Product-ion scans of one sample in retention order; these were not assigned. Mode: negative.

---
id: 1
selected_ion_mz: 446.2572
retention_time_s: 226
mz_array: [80.9642, 87.9725, 140.9828, 142.9702, 142.9802, 144.9697, 195.9786, 197.9684, 250.9755, 402.2682]
intensity_array: [43, 21, 21, 53, 21, 21, 32, 32, 32, 100]

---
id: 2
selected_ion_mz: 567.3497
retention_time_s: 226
mz_array: [140.9711, 140.9811, 145.0509, 193.9714, 195.9727, 227.1266, 248.9805, 301.9833, 402.2711, 567.3453]
intensity_array: [12, 36, 12, 12, 12, 12, 12, 24, 36, 100]

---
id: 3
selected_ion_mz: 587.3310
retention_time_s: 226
mz_array: [70.9463, 87.9712, 140.9795, 142.9702, 142.9819, 193.9753, 305.9766, 355.9705, 567.3453, 567.3688]
intensity_array: [25, 25, 75, 100, 50, 50, 25, 50, 75, 50]

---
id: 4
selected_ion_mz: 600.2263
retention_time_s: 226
mz_array: [110.0294, 116.0706, 319.1194, 447.1633, 512.3135, 556.3179, 556.3345, 564.2504, 564.3071, 565.2454]
intensity_array: [6, 3, 6, 9, 6, 6, 9, 100, 6, 6]

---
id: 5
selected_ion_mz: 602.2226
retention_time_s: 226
mz_array: [87.9738, 116.0706, 260.0742, 264.7792, 319.1194, 447.1693, 512.3167, 556.3378, 564.2504, 566.2515]
intensity_array: [4, 4, 9, 4, 9, 4, 9, 4, 100, 32]

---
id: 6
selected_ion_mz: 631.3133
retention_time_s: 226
mz_array: [359.1669, 389.1732, 564.2570, 566.2515, 566.2615, 595.3206, 601.2906, 602.2868]
intensity_array: [20, 20, 100, 40, 20, 20, 100, 20]

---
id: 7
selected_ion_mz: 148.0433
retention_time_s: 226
mz_array: [41.9997]
intensity_array: [100]

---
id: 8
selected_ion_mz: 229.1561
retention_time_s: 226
mz_array: [68.0438, 96.0302, 116.0707, 130.0934, 143.1131, 153.0634, 153.0773, 168.1401, 185.1617]
intensity_array: [33, 33, 67, 100, 33, 100, 67, 33, 67]

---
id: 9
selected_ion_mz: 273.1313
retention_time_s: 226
mz_array: [74.0254, 82.0616, 88.0424, 106.0381, 107.0476, 119.0506, 136.0745, 143.1181, 163.0395, 180.0617]
intensity_array: [24, 24, 100, 24, 24, 83, 88, 37, 49, 37]

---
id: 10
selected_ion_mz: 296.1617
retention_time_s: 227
mz_array: [41.9969, 58.0322, 74.0230, 125.0720, 128.0724, 154.0333, 155.1094, 164.0565, 180.0692, 252.0877]
intensity_array: [67, 33, 33, 33, 33, 33, 33, 100, 33, 33]

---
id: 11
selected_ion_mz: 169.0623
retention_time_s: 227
mz_array: [88.0424, 94.9236, 109.9042]
intensity_array: [100, 50, 50]

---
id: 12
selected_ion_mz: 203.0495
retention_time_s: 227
mz_array: [41.9988, 56.0510, 68.0484, 74.0266, 113.0762, 125.0688, 125.0798, 144.8734, 157.0580]
intensity_array: [6, 12, 6, 100, 6, 6, 6, 12, 6]

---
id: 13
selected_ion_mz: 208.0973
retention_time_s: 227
mz_array: [44.0130, 74.0278, 79.9572, 80.9680, 88.0397]
intensity_array: [5, 10, 100, 7, 12]

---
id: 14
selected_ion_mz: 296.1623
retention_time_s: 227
mz_array: [42.0024, 96.9605, 110.0530, 111.0532, 125.0626, 164.0547, 233.1334, 235.1394]
intensity_array: [67, 33, 33, 33, 33, 100, 33, 33]

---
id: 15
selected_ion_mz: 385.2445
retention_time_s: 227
mz_array: [72.9366, 74.0290, 88.0384, 89.9685, 115.0873, 140.9728, 142.9702, 143.1164, 146.9679, 341.2585]
intensity_array: [25, 25, 50, 50, 100, 50, 50, 25, 25, 50]

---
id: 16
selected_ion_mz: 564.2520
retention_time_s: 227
mz_array: [116.0692, 126.0182, 236.0948, 260.0766, 266.1186, 319.1045, 319.1221, 528.2553, 534.2761, 564.2439]
intensity_array: [14, 20, 14, 14, 14, 14, 14, 20, 20, 100]

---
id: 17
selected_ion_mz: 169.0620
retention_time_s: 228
mz_array: [41.9996, 79.9584]
intensity_array: [50, 100]

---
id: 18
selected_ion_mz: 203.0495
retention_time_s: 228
mz_array: [41.9987, 56.0531, 68.0542, 74.0266, 84.0451, 144.8716, 157.0649]
intensity_array: [3, 10, 3, 100, 3, 9, 7]

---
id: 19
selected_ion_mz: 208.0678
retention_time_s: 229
mz_array: [79.9571, 80.9667, 88.0423, 107.0548, 208.0681]
intensity_array: [100, 7, 4, 4, 26]

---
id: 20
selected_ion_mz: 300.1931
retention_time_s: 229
mz_array: [59.0136, 70.9439, 79.9584, 80.9655, 87.9777, 92.9272, 96.9605, 138.9679, 180.9829, 198.9898]
intensity_array: [4, 9, 13, 13, 9, 13, 100, 87, 13, 73]

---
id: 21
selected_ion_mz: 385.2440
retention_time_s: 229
mz_array: [72.9437, 87.9711, 88.0397, 88.0489, 130.0918, 143.0474, 143.1163, 195.9746, 228.1654, 341.2557]
intensity_array: [33, 33, 100, 67, 67, 67, 67, 67, 67, 67]

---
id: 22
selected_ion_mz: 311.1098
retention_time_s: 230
mz_array: [74.0206, 96.9592, 100.0017, 111.0548, 115.0195, 115.0903, 127.0488, 159.0489, 177.0520, 263.1039]
intensity_array: [20, 20, 20, 20, 20, 20, 80, 100, 60, 40]

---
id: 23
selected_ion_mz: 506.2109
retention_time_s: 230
mz_array: [92.9286, 130.0614, 148.0448, 279.0794, 300.1721, 311.1106, 348.1825, 470.1772, 489.1796, 506.2131]
intensity_array: [8, 16, 16, 8, 8, 8, 8, 8, 24, 100]

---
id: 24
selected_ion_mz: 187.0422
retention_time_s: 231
mz_array: [43.0000, 115.0210, 187.0422]
intensity_array: [14, 100, 8]

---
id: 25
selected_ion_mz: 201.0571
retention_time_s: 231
mz_array: [42.9972, 59.0104, 59.0169, 89.0221, 115.0179, 121.0289, 129.0378, 164.8295, 164.8368, 201.0607]
intensity_array: [30, 30, 45, 60, 88, 30, 100, 45, 30, 30]

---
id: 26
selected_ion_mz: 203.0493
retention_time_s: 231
mz_array: [40.0193, 41.9960, 42.9981, 56.0478, 74.0266, 115.0225, 125.0704, 129.0346, 144.8683, 157.0615]
intensity_array: [6, 12, 6, 6, 100, 17, 12, 12, 12, 12]

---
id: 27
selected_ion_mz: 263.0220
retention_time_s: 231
mz_array: [43.0193, 59.0104, 61.0132, 89.0221, 111.0562, 112.8970, 115.0240, 136.9413, 143.0492, 208.9529]
intensity_array: [5, 8, 5, 100, 5, 5, 12, 5, 5, 8]

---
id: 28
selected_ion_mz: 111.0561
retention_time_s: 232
mz_array: [40.0220, 41.0085, 42.0006, 43.0239, 78.9590, 80.9655, 89.0208, 89.0287]
intensity_array: [67, 67, 67, 33, 67, 33, 67, 100]

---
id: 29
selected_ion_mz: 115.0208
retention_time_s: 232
mz_array: [41.0004, 43.0009, 97.9260]
intensity_array: [25, 100, 25]

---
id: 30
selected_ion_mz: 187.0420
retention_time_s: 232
mz_array: [43.0000, 115.0195, 187.0403]
intensity_array: [16, 100, 8]

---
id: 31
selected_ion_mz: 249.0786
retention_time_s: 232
mz_array: [43.0009, 74.0230, 89.0261, 99.9230, 114.0240, 115.0210, 143.0543, 155.9488, 159.0507, 249.0783]
intensity_array: [7, 6, 25, 7, 4, 100, 4, 6, 6, 24]

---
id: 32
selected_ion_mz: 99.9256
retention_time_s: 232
mz_array: [99.9343]
intensity_array: [100]

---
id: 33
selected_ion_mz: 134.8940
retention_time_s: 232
mz_array: [99.9245, 134.8953]
intensity_array: [100, 45]

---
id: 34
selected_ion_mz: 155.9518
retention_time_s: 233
mz_array: [59.0126, 61.9907, 99.9230, 120.8976]
intensity_array: [50, 100, 100, 50]

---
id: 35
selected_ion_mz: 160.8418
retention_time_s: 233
mz_array: [44.0214, 88.0424]
intensity_array: [100, 100]

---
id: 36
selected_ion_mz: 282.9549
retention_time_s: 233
mz_array: [59.0137, 89.0208, 115.0195, 148.9832, 156.9982, 165.0317, 167.9525, 200.9950, 246.9650]
intensity_array: [14, 14, 28, 14, 14, 14, 42, 100, 14]

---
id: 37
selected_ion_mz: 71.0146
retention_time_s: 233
mz_array: [41.0058, 45.0038]
intensity_array: [100, 25]

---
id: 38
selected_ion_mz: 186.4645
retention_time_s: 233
mz_array: [43.0000, 114.0256, 115.0210]
intensity_array: [13, 4, 100]

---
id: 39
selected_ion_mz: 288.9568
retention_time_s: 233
mz_array: [74.0267, 97.0409, 99.0541, 100.9341, 111.9465, 115.0180, 116.0314, 117.0234, 141.0347, 252.9587]
intensity_array: [75, 75, 75, 75, 50, 100, 100, 75, 50, 75]

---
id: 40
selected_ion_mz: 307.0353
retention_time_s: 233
mz_array: [89.0235, 111.0578, 113.9626, 128.9884, 140.9863, 143.0039, 143.0510, 200.9712, 214.9879, 217.0034]
intensity_array: [55, 8, 8, 16, 12, 27, 8, 16, 100, 29]

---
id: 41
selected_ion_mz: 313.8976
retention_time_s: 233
mz_array: [89.0235, 92.9314, 125.8748, 125.8827, 143.0005, 186.0367, 186.0482, 214.9961, 217.0014, 233.0027]
intensity_array: [100, 100, 100, 50, 100, 50, 100, 100, 100, 100]

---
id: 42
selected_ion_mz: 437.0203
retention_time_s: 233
mz_array: [90.0246, 92.9314, 152.9958, 155.0483, 189.0327, 200.9971, 246.9849, 355.0463, 355.0648, 401.0268]
intensity_array: [7, 7, 28, 66, 38, 100, 60, 14, 14, 14]

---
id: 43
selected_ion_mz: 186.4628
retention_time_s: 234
mz_array: [43.0000, 71.0138, 114.0271, 115.0210]
intensity_array: [13, 4, 5, 100]

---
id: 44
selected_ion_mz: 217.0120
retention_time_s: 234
mz_array: [43.0194, 89.0248]
intensity_array: [12, 100]

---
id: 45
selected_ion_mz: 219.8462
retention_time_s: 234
mz_array: [43.0203, 44.0251, 87.0092, 89.0275, 90.0259, 91.0286]
intensity_array: [3, 3, 3, 100, 9, 3]

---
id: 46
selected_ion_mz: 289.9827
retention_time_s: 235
mz_array: [61.9885, 70.0321, 74.0279, 89.0288, 111.0564, 115.0211, 143.0477, 155.0431, 174.9884, 189.0309]
intensity_array: [100, 11, 25, 11, 49, 11, 24, 59, 11, 19]

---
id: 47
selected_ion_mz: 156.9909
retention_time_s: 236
mz_array: [59.0159]
intensity_array: [100]

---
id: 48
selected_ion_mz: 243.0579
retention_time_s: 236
mz_array: [41.9997, 43.0194, 55.0175, 59.0116, 82.0349, 89.0261, 90.0299, 91.0259, 110.0222, 153.0288]
intensity_array: [29, 5, 5, 5, 5, 100, 9, 14, 14, 46]

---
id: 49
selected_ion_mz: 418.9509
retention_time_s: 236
mz_array: [89.0248, 162.9553, 201.0270, 217.0097, 291.0573, 307.0323]
intensity_array: [100, 27, 9, 9, 5, 7]

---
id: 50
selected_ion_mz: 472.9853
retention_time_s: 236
mz_array: [89.0235, 217.0138]
intensity_array: [100, 54]

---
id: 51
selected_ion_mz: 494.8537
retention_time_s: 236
mz_array: [89.0248, 162.9535, 164.9488, 201.0389, 217.0117, 219.0118]
intensity_array: [100, 11, 7, 4, 77, 4]

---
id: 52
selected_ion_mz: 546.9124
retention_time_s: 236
mz_array: [89.0235, 162.9571, 217.0117, 290.9422]
intensity_array: [57, 48, 100, 5]

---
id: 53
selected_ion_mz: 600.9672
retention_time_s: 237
mz_array: [89.0248, 217.0117]
intensity_array: [25, 100]

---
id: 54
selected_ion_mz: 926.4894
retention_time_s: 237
mz_array: [89.0288, 217.0138, 670.8444, 736.7204, 896.4334, 896.4755, 896.5134, 908.4594, 908.4932, 926.4796]
intensity_array: [10, 48, 7, 7, 7, 17, 7, 17, 10, 100]

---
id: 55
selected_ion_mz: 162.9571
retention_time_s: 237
mz_array: [41.0058, 43.0221, 45.0010, 71.0185, 87.0105, 89.0274]
intensity_array: [8, 31, 8, 8, 4, 100]

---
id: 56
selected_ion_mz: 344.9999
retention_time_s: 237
mz_array: [89.0248]
intensity_array: [100]

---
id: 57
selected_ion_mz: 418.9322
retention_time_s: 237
mz_array: [89.0234, 162.9588, 201.0269, 217.0117]
intensity_array: [100, 17, 5, 6]

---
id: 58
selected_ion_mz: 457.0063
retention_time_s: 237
mz_array: [89.0261, 132.9473, 162.9570, 163.9577, 171.0093, 201.0369, 201.0628, 202.0443, 216.9993, 217.0179]
intensity_array: [100, 6, 21, 3, 3, 90, 3, 3, 3, 3]

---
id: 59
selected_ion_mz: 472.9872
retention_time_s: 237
mz_array: [89.0248, 201.0389, 217.0096]
intensity_array: [100, 5, 40]

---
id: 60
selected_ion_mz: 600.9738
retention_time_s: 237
mz_array: [89.0221, 217.0096, 218.0147, 281.2503, 315.0364, 344.9886, 435.2519, 597.2701, 597.2942]
intensity_array: [15, 100, 3, 3, 3, 3, 5, 3, 15]

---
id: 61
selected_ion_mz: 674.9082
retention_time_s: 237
mz_array: [89.0261, 162.9535, 217.0096, 290.9373, 344.9860, 345.0016, 404.8289, 418.9242, 418.9415, 597.2805]
intensity_array: [19, 10, 100, 19, 5, 5, 10, 10, 19, 14]

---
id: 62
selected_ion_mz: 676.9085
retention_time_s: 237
mz_array: [89.0314, 162.9624, 164.9505, 164.9614, 187.0039, 217.0096, 219.0221, 290.9493, 292.9420, 420.9283]
intensity_array: [11, 11, 17, 6, 11, 100, 6, 11, 11, 11]

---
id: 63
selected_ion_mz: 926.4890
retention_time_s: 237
mz_array: [162.9552, 217.0076, 656.8229, 670.8406, 866.4562, 896.4542, 896.4752, 896.5131, 897.5063, 908.4506]
intensity_array: [33, 67, 33, 33, 33, 100, 67, 67, 67, 67]

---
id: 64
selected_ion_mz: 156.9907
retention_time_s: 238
mz_array: [59.0137]
intensity_array: [100]

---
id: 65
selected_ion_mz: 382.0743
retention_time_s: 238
mz_array: [59.0126, 89.0248, 111.0370, 137.0434, 137.0533, 149.0501, 165.0354, 180.0561, 187.0000, 210.0594]
intensity_array: [8, 100, 11, 4, 19, 4, 8, 27, 8, 4]

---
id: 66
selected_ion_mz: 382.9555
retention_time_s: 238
mz_array: [59.0137, 89.0234, 180.0580, 186.9962]
intensity_array: [4, 100, 4, 4]

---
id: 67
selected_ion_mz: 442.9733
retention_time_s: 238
mz_array: [89.0248, 162.9606, 186.9943, 217.0158]
intensity_array: [100, 6, 4, 12]

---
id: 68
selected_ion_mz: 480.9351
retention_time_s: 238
mz_array: [89.0248, 156.9894, 187.0000, 217.0117]
intensity_array: [100, 9, 19, 3]

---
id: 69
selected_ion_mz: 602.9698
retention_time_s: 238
mz_array: [89.0234, 162.9552, 217.0158, 218.0085, 218.9992, 219.0117, 344.9912, 601.3085]
intensity_array: [27, 5, 100, 11, 11, 16, 5, 5]

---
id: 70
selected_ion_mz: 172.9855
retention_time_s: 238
mz_array: [41.0049, 43.0212, 44.9982, 89.0261]
intensity_array: [4, 50, 10, 100]

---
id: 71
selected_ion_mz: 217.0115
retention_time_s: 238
mz_array: [43.0193, 89.0247]
intensity_array: [10, 100]

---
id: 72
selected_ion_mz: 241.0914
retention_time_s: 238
mz_array: [43.0193, 44.9991, 59.0158, 89.0261]
intensity_array: [8, 26, 24, 100]

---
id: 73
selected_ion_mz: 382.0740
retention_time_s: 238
mz_array: [89.0234, 111.0340, 137.0450, 165.0389, 180.0598, 254.0840]
intensity_array: [100, 8, 6, 4, 15, 4]

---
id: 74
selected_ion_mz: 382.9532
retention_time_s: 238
mz_array: [89.0234]
intensity_array: [100]

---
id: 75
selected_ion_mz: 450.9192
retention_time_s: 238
mz_array: [59.0137, 89.0261, 156.9911, 217.0116]
intensity_array: [55, 13, 100, 5]

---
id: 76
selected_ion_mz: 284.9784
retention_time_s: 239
mz_array: [89.0261]
intensity_array: [100]

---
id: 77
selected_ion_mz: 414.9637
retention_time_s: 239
mz_array: [89.0234, 132.9424, 187.0000, 217.0096, 219.0096]
intensity_array: [100, 5, 5, 7, 5]

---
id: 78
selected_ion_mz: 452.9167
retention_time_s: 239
mz_array: [59.0137, 89.0261, 114.9818, 156.9893, 158.9869, 187.0077]
intensity_array: [70, 40, 5, 100, 16, 5]

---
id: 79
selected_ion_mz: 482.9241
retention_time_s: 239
mz_array: [59.0158, 89.0261, 91.0299, 156.9858, 158.9922, 187.0000, 188.9940, 224.9613, 224.9719, 322.9364]
intensity_array: [10, 100, 5, 10, 7, 35, 10, 12, 5, 5]

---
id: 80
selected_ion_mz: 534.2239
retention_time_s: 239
mz_array: [59.0169, 89.0221, 132.9457, 141.0179, 142.9787, 152.9974, 156.9893, 187.0000, 217.0158, 296.0090]
intensity_array: [25, 63, 13, 25, 38, 51, 63, 25, 100, 25]

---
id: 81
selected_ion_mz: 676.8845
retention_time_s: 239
mz_array: [89.0261, 156.9911, 187.0019, 201.0388, 284.9739, 382.9643, 534.2340]
intensity_array: [14, 8, 100, 6, 8, 14, 6]

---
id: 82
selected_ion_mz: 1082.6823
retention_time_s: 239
mz_array: [156.9929, 186.9981, 788.7598, 788.8704, 886.7535, 1022.6512, 1023.6669]
intensity_array: [13, 20, 7, 7, 7, 100, 20]

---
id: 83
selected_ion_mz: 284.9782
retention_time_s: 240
mz_array: [43.0193, 89.0247]
intensity_array: [4, 100]

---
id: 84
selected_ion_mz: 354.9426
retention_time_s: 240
mz_array: [59.0147, 156.9928, 158.9886]
intensity_array: [100, 17, 4]

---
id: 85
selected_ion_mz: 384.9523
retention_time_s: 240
mz_array: [59.0115, 89.0247, 156.9911, 222.9447]
intensity_array: [8, 100, 4, 4]

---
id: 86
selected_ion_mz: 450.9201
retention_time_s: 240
mz_array: [59.0147, 89.0247, 156.9911]
intensity_array: [64, 5, 100]

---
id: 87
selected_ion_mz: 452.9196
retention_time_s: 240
mz_array: [59.0137, 156.9893, 158.9904]
intensity_array: [61, 100, 17]

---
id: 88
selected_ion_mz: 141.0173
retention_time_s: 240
mz_array: [59.0158]
intensity_array: [100]

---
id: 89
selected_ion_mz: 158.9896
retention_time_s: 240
mz_array: [59.0137, 61.0176]
intensity_array: [100, 7]

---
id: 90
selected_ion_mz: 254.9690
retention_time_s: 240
mz_array: [59.0137]
intensity_array: [100]

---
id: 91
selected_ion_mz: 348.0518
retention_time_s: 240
mz_array: [59.0137, 84.0400, 84.0490, 89.0088, 89.0208, 91.0191, 141.0163, 142.9702, 220.0630]
intensity_array: [9, 4, 9, 13, 4, 100, 4, 4, 13]

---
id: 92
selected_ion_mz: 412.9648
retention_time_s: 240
mz_array: [59.0137, 89.0247, 156.9893, 217.0116]
intensity_array: [9, 100, 10, 12]

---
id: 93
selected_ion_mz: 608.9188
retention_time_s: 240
mz_array: [89.0247, 132.9440, 156.9893, 187.0000, 217.0116, 284.9786, 314.9739]
intensity_array: [82, 5, 5, 23, 100, 5, 5]

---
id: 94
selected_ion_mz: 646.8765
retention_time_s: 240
mz_array: [59.0147, 156.9893, 217.0012, 254.9694, 352.9390]
intensity_array: [8, 100, 3, 21, 14]

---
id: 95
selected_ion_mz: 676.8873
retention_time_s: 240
mz_array: [89.0234, 156.9876, 187.0019, 254.9671, 284.9762, 352.9364, 382.9532]
intensity_array: [24, 31, 100, 6, 20, 6, 17]

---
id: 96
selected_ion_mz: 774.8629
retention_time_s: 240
mz_array: [89.0247, 156.9911, 187.0019, 254.9671, 284.9786, 352.9364, 382.9505, 383.9493, 450.9064, 480.9261]
intensity_array: [8, 8, 100, 5, 22, 9, 35, 3, 3, 8]

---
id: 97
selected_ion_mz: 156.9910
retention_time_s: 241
mz_array: [59.0169]
intensity_array: [100]

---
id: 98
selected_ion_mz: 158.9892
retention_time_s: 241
mz_array: [59.0137, 61.0187]
intensity_array: [100, 8]

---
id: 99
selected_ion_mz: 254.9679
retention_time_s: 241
mz_array: [59.0137]
intensity_array: [100]

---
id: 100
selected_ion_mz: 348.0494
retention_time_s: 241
mz_array: [59.0158, 84.0464, 89.0048, 91.0205, 157.1214, 220.0671]
intensity_array: [63, 6, 9, 100, 6, 9]

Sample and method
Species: Homo sapiens
Acquired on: ABI Sciex 6600 TripleTOF
Sample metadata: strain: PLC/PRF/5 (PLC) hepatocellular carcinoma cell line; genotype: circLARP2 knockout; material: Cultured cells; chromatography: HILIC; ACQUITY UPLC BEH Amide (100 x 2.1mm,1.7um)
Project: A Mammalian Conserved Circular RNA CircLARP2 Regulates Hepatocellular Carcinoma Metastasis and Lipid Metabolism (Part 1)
